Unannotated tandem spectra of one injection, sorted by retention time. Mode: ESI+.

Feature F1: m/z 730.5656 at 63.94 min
339.2848 (100), 184.0707 (42), 367.3158 (29), 294.3117 (24), 95.0844 (18), 392.2872 (15), 135.1150 (13), 121.0996 (13), 109.0998 (13), 97.1000 (12), 266.2804 (9), 149.1305 (7), 111.1156 (5), 265.2494 (5), 107.0842 (5), 364.2563 (5), 123.1151 (5), 93.0688 (4), 247.2386 (4), 163.1462 (3), 137.1306 (3), 125.0946 (2), 97.0635 (2), 139.1100 (2), 312.3213 (2), 153.1255 (2), 124.9985 (2)

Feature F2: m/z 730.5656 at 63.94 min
392.2877 (100), 364.2385 (22), 339.2502 (22), 712.5931 (18), 367.2456 (9), 711.8812 (5), 184.0114 (5), 589.6368 (4), 713.6543 (2)

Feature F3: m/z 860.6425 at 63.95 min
184.0709 (100), 387.2847 (77), 474.3644 (18), 376.3894 (13), 185.0743 (7), 95.0844 (6), 93.0687 (5), 133.0996 (5), 119.0841 (4), 121.0998 (4), 107.0844 (4), 91.0531 (4), 109.0999 (4), 131.0838 (4), 124.9982 (4), 105.0686 (4), 135.1151 (3), 145.0994 (3), 117.0684 (3), 186.0758 (3), 147.1147 (2), 159.1150 (2)

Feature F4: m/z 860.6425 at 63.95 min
474.4610 (100), 801.5917 (57), 387.1691 (31), 842.2382 (29), 762.8250 (28), 654.3567 (28), 494.3781 (19), 771.7379 (18), 719.8379 (17), 802.8896 (16), 756.4907 (15), 603.4011 (14), 678.5402 (13), 184.0352 (13), 472.5467 (12), 389.4671 (11), 799.6583 (11), 388.0415 (11), 715.4868 (9), 547.2702 (9), 498.3662 (9), 842.9305 (8), 475.1005 (7), 821.8242 (7), 594.2604 (6), 500.5565 (6), 817.7509 (5), 523.5563 (5), 548.3172 (5), 406.3006 (4)

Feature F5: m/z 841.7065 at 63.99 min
183.9987 (100), 823.8495 (42), 782.7380 (21), 700.7041 (10), 754.7574 (9), 832.3705 (7), 781.6621 (5), 543.3678 (5), 743.6379 (4), 656.7637 (4), 794.6050 (3), 657.7770 (2), 658.8862 (2), 185.1233 (2), 832.9883 (2), 517.4072 (2), 785.8857 (2), 817.2549 (2), 526.8307 (2)

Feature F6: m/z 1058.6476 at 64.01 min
1040.7432 (100), 1002.8341 (82), 1022.6879 (81), 1020.5725 (42), 935.5402 (30), 607.3367 (29), 998.8453 (25), 608.2837 (22), 621.4852 (22), 424.1338 (20), 974.1390 (20), 783.0215 (20), 388.1327 (18), 389.9803 (17), 525.2490 (17), 1024.1218 (16), 630.7190 (16), 498.4143 (15), 477.8428 (15), 999.8466 (15), 678.3364 (15), 627.6851 (14), 954.7915 (13), 632.5952 (13), 1015.7345 (12), 568.2098 (12), 1014.7036 (12), 937.0249 (11), 450.1714 (11), 448.9991 (11), 702.3718 (11), 925.8584 (11), 783.7450 (10), 794.8947 (10), 434.1795 (10), 865.4360 (10)

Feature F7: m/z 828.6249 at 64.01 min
687.6802 (100), 184.0156 (85), 185.0689 (10), 769.8312 (8), 186.1265 (4), 722.8850 (3), 810.8219 (2), 643.5265 (2)

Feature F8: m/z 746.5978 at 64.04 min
184.0077 (100), 728.5291 (10), 185.2362 (4), 703.6199 (4), 686.8363 (4), 738.2308 (4), 547.5748 (4), 668.6533 (2), 490.4831 (2)

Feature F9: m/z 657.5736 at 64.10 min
313.2484 (100), 657.5715 (64), 387.2846 (24), 201.1608 (21), 295.2383 (21), 215.1764 (20), 95.0844 (13), 109.0999 (12), 121.0996 (11), 331.2585 (11), 173.1303 (10), 135.1151 (10), 187.1454 (8), 159.1146 (8), 131.0839 (8), 161.1303 (8), 133.0993 (7), 229.1917 (7), 175.1457 (7), 145.0993 (7), 123.1153 (7), 119.0840 (6), 213.1608 (6), 147.1148 (6), 389.3004 (6), 203.1766 (6), 189.1609 (5), 149.1305 (5), 107.0843 (5), 97.1000 (5), 285.2538 (4), 290.2806 (4), 341.2796 (4), 199.1457 (4), 117.0682 (4), 93.0688 (4)

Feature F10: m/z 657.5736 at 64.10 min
639.5988 (100), 389.2957 (73), 387.2850 (66), 313.2405 (51), 295.1955 (15), 215.1081 (8), 565.6521 (6), 369.3765 (6), 583.5635 (6), 640.2255 (5), 331.2822 (5), 201.1640 (5), 638.6647 (5), 341.2900 (4), 315.2815 (4), 601.6934 (4), 405.2868 (3), 213.1740 (3), 297.3225 (3), 375.4408 (3), 309.2685 (3), 611.6843 (3), 319.3983 (3), 339.4029 (3), 265.3125 (3), 229.1583 (3), 217.2044 (3), 561.6292 (3), 285.2204 (2), 415.3217 (2), 371.3315 (2), 293.2433 (2), 388.3408 (2), 417.4490 (2)

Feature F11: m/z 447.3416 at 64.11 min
149.0212 (100), 349.3606 (35), 184.0674 (4), 405.1404 (4), 220.9252 (4), 294.0229 (3), 123.1193 (3), 120.1624 (3), 136.0883 (3), 155.1253 (3)

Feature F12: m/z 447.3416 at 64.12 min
375.3753 (100), 350.3684 (90), 387.3054 (52), 121.1570 (39), 167.1005 (22), 233.9972 (14), 321.9225 (13), 236.1083 (13), 335.2968 (11), 136.0970 (10)

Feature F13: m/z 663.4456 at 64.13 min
495.2595 (100), 551.3206 (57), 439.1972 (17), 607.3821 (11), 95.0844 (10), 109.1000 (6), 97.1001 (4), 121.0996 (3), 123.1152 (3), 96.0878 (2), 111.1154 (2)

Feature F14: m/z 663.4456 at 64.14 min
607.3988 (100), 551.3314 (14), 645.6122 (4)

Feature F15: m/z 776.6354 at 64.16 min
183.9953 (100), 591.5917 (30), 185.0041 (27), 635.6568 (10), 186.0097 (9), 652.5631 (6), 392.4245 (4), 758.5779 (2)

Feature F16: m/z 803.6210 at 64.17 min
183.9988 (100), 662.6541 (86), 185.0222 (18), 785.8021 (9), 186.0810 (8), 521.4939 (5), 760.6693 (5), 679.6556 (5), 534.4080 (4), 661.8668 (3), 549.5701 (3), 577.7115 (3), 480.4862 (3), 519.6285 (3), 539.5389 (3), 619.9535 (2), 533.3737 (2)

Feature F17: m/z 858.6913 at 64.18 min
840.7507 (100), 184.0386 (86), 815.7231 (85), 850.3140 (65), 814.7258 (35), 618.6396 (32), 474.2037 (31), 813.0469 (26), 185.1039 (26), 714.7295 (23), 841.9702 (22), 498.2900 (20), 736.0192 (19), 822.8717 (16), 837.5132 (16), 442.8966 (15), 641.6321 (15), 801.9465 (13), 576.6936 (13), 826.7212 (12), 800.8760 (11), 496.7232 (10), 548.4292 (9), 207.9524 (8), 622.8292 (8), 814.1216 (8), 275.0747 (8), 478.6734 (7), 476.3210 (7), 331.9664 (5), 675.8129 (4)

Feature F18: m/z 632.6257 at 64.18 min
266.2806 (100), 267.2840 (72), 615.6185 (64), 284.2909 (14), 285.2942 (9), 95.0844 (8), 97.1000 (6), 109.0998 (6), 632.6248 (6), 367.3713 (4), 123.1153 (4), 366.3683 (3), 111.1154 (3), 350.3451 (3), 349.3416 (2), 135.1150 (2)

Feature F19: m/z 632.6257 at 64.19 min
615.6891 (100), 266.2668 (18), 267.2631 (12), 614.7313 (11), 284.2809 (4), 285.2875 (3)

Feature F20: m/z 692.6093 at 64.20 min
183.9750 (100), 657.5957 (67), 675.5986 (61), 339.2805 (26), 393.2874 (26), 674.5533 (23), 566.4305 (8), 337.2995 (5), 395.3461 (4), 580.4742 (4), 660.7853 (3), 311.2992 (3), 565.4553 (3), 309.3614 (3), 631.2639 (2), 658.8373 (2), 367.3375 (2)

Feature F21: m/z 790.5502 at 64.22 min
184.1065 (100), 667.7162 (83), 670.7638 (42), 764.2452 (38), 505.7604 (33), 533.6388 (29), 504.5413 (29), 731.7230 (28), 644.8629 (27), 185.9490 (23), 666.5818 (19), 773.6992 (18), 322.3753 (17), 783.8485 (17), 660.9436 (9)

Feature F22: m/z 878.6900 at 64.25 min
819.6110 (100), 184.1122 (93), 695.6436 (38), 737.7977 (33), 860.7827 (17), 822.6792 (13), 640.3893 (13), 582.6497 (8), 861.8473 (7), 834.7683 (6), 673.6034 (5), 736.8937 (5), 639.4802 (5), 431.4322 (5), 476.3609 (4), 698.6458 (4), 554.6366 (4), 775.7074 (4), 565.8378 (4), 638.4108 (3), 594.0307 (3), 596.5508 (3), 784.7136 (3), 833.2162 (3), 859.9329 (3), 422.4052 (3), 451.5157 (2), 466.2673 (2), 849.7141 (2), 558.5609 (2), 510.4819 (2), 595.0429 (2)

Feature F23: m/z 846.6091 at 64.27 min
787.6936 (100), 828.7911 (18), 661.8585 (16), 723.6273 (15), 594.4706 (14), 816.5758 (14), 838.2922 (10), 184.0823 (10), 643.5924 (9), 659.9379 (9), 675.5256 (8), 804.5519 (8), 441.5407 (8), 507.4872 (8), 506.2553 (6), 564.1277 (6), 291.3037 (6), 548.3567 (6), 707.4518 (6), 748.5652 (5), 639.6910 (5), 631.0480 (5), 617.7981 (5), 587.4329 (5), 572.3727 (5), 603.4402 (5), 803.6238 (4), 759.6522 (4), 562.2885 (4), 744.3367 (4), 705.6906 (4), 325.0946 (4), 589.4251 (4), 560.4272 (4), 648.5571 (4), 662.4709 (4)

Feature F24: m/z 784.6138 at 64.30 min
184.0707 (100), 393.3312 (30), 395.3467 (12), 337.2687 (8), 339.2846 (8), 392.2871 (5), 294.3116 (4), 95.0843 (4), 146.9801 (3), 365.2997 (3), 124.9982 (3), 97.1000 (3), 421.3608 (2), 109.0998 (2), 390.2730 (2)

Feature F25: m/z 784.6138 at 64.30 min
725.5851 (100), 390.4268 (35), 448.3849 (30), 184.1594 (25), 727.9561 (18), 780.6738 (17), 741.8357 (16), 768.2238 (14), 766.8403 (14), 601.7002 (12), 184.9875 (10), 622.7047 (9), 752.2078 (7), 503.3009 (7), 488.2228 (5), 420.4760 (4)

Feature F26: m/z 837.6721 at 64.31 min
655.6107 (100), 184.0708 (45), 779.6017 (43), 146.9798 (18), 654.6056 (13), 778.5963 (3), 615.6182 (2), 633.6356 (2)

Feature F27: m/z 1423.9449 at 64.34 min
1406.0969 (100), 849.7629 (71), 863.6284 (60), 848.6011 (52), 1063.7206 (51), 1370.4928 (51), 1329.7211 (50), 800.7028 (50), 874.7063 (49), 819.8064 (47), 549.5997 (34), 831.5511 (33), 1187.5795 (33), 837.6501 (32), 763.7113 (32), 1358.5073 (29), 547.6494 (28), 1135.6512 (28), 577.6849 (26), 781.6594 (26), 844.0487 (26), 1387.3386 (24), 1375.2927 (24), 746.7765 (23), 1392.2614 (22), 297.8289 (22), 875.7054 (22), 1363.9246 (21), 290.9259 (21), 775.7104 (20), 737.4692 (20), 865.7170 (18), 668.7302 (17), 822.4889 (17), 559.5097 (17), 902.4066 (16)

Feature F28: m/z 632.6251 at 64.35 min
266.2806 (100), 614.6147 (47), 284.2910 (17), 632.6243 (16), 263.2528 (8), 95.0844 (7), 366.3683 (6), 109.0999 (5), 262.2494 (5), 97.1000 (4), 342.3041 (4), 341.3014 (3), 349.3422 (3), 123.1153 (3), 111.1154 (3), 121.0997 (2)

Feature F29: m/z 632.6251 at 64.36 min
614.6535 (100), 266.2493 (26), 342.2872 (10), 341.2757 (9), 284.2595 (5), 366.3487 (3), 615.8109 (2)

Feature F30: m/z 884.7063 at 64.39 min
841.7180 (100), 867.1328 (79), 824.6305 (73), 184.0634 (73), 602.5166 (68), 866.4135 (49), 825.5768 (44), 488.3709 (41), 546.3449 (36), 628.4458 (35), 839.2528 (26), 858.7285 (24), 406.4470 (22), 797.6591 (21), 295.1130 (21), 580.1438 (18), 620.0738 (18), 587.3494 (18), 563.7017 (17), 451.2072 (17), 812.9298 (16), 799.8507 (16), 681.8436 (16), 531.4249 (15), 701.4385 (15), 562.3615 (14), 605.7444 (14), 543.3978 (14), 601.6235 (13), 487.2314 (12), 626.1765 (12), 735.7437 (12), 591.5562 (12), 686.5734 (12), 486.4084 (12), 498.4272 (12)

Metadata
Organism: Homo sapiens
Instrument: LTQ Orbitrap Velos
Sample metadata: material: cultured lung cells, lipid extract; treatment: mock infection; strain: Calu-3; extract: MPLEx chloroform/methanol, organic phase (lipids); method: lipidomics LC-MS/MS, positive mode, C18 column, LTQ Orbitrap Velos; time: 48 h
Project: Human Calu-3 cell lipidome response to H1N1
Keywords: omics, lipidomics, H7N9
Repository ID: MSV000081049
